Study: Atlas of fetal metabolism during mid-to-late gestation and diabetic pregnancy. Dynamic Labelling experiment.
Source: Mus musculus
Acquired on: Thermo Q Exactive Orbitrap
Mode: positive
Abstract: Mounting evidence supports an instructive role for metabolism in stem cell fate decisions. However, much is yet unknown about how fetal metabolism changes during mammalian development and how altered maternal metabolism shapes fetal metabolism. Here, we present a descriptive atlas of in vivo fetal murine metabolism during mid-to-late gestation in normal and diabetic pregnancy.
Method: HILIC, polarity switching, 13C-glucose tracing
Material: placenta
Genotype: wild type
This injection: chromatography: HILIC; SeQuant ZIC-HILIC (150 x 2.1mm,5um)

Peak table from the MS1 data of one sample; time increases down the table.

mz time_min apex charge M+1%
290.086 6.89 6.5e5 1 11
110.027 6.89 6.0e5 - -
364.063 6.89 6.0e5 1 12
326.107 6.89 4.9e5 1 13
204.122 6.89 4.2e5 1 10
308.097 6.89 2.8e5 - -
702.070 6.89 2.0e5 1 25
402.018 6.89 1.9e5 - -
93.065 6.89 1.8e5 - -
348.088 6.89 9.4e4 - -
94.930 6.95 1.3e6 - -
160.901 6.95 1.1e6 1 1
247.139 6.95 1.5e5 - -
176.875 7.00 2.5e6 1 2
133.080 7.00 1.6e6 - -
308.090 7.00 2.6e5 - -
104.107 7.05 1.2e6 1 4
84.045 7.05 7.3e5 1 8
284.105 7.05 2.6e5 - -
258.095 7.05 2.5e5 - -
96.928 7.05 2.2e5 - -
362.082 7.05 1.3e5 - -
507.152 7.05 9.7e4 - -
124.998 7.05 9.2e4 - -
473.118 7.05 9.0e4 - -
258.109 7.10 3.8e7 1 9
296.065 7.10 1.0e7 1 8
148.060 7.10 5.2e6 1 7
102.055 7.10 5.7e5 1 7
280.091 7.10 5.6e5 1 8
223.972 7.10 5.3e5 - -
553.167 7.10 3.7e5 1 20
261.927 7.10 3.4e5 - -
207.998 7.10 1.6e5 - -
245.953 7.10 1.4e5 - -
259.107 7.10 1.3e5 - -
236.992 7.10 1.2e5 - -
214.948 7.10 9.1e4 - -
132.090 7.10 9.0e4 - -
132.076 7.14 2.1e8 1 5
90.055 7.14 3.7e6 1 3
133.074 7.14 2.5e6 1 3
114.066 7.14 1.5e6 1 4
94.930 7.14 1.3e6 - -
178.873 7.14 5.5e5 - -
170.032 7.14 3.8e5 - -
230.921 7.14 2.8e5 - -
389.178 7.14 2.4e5 - -
115.050 7.14 2.0e5 - -
343.163 7.14 1.7e5 - -
207.988 7.14 1.1e5 - -
124.999 7.14 9.7e4 - -
132.082 7.19 1.6e6 - -
132.071 7.19 1.5e6 1 4
186.105 7.19 1.4e6 1 8
132.081 7.19 9.7e5 - -
361.164 7.19 6.1e5 1 14
132.083 7.19 5.4e5 - -
132.070 7.19 5.2e5 1 11
306.006 7.19 2.8e5 - -
132.068 7.19 2.6e5 - -
525.153 7.19 2.3e5 - -
308.097 7.19 1.3e5 - -
232.841 7.19 9.4e4 - -
290.033 7.19 9.4e4 - -
230.095 7.25 9.9e6 1 9
268.051 7.25 4.6e6 1 9
252.077 7.25 1.7e5 - -
127.033 7.25 1.5e5 - -
497.138 7.25 1.3e5 - -
226.867 7.25 1.2e5 - -
188.911 7.25 1.1e5 - -
132.090 7.25 9.0e4 - -
129.066 7.30 1.7e5 - -
479.138 7.30 9.2e4 - -
134.045 7.35 1.1e6 1 5
190.118 7.35 3.5e5 - -
88.040 7.35 2.8e5 1 6
106.050 7.35 2.5e5 - -
209.956 7.35 2.5e5 - -
249.053 7.35 2.3e5 - -
162.076 7.35 2.0e5 - -
110.071 7.35 1.4e5 - -
116.034 7.35 1.3e5 - -
144.065 7.35 1.1e5 - -
247.912 7.35 1.0e5 - -
88.076 7.35 9.9e4 - -
193.982 7.35 8.8e4 - -
222.029 7.40 2.6e6 1 5
102.055 7.40 3.9e5 - -
254.018 7.40 1.8e5 - -
150.067 7.40 1.4e5 - -
216.063 7.45 3.3e5 1 7
259.984 7.45 1.3e5 - -
162.955 7.45 1.1e5 - -
176.055 7.45 8.8e4 - -
146.092 7.51 2.0e6 1 6
160.108 7.51 4.6e5 1 7
275.052 7.51 2.8e5 1 7
184.066 7.51 2.0e5 - -
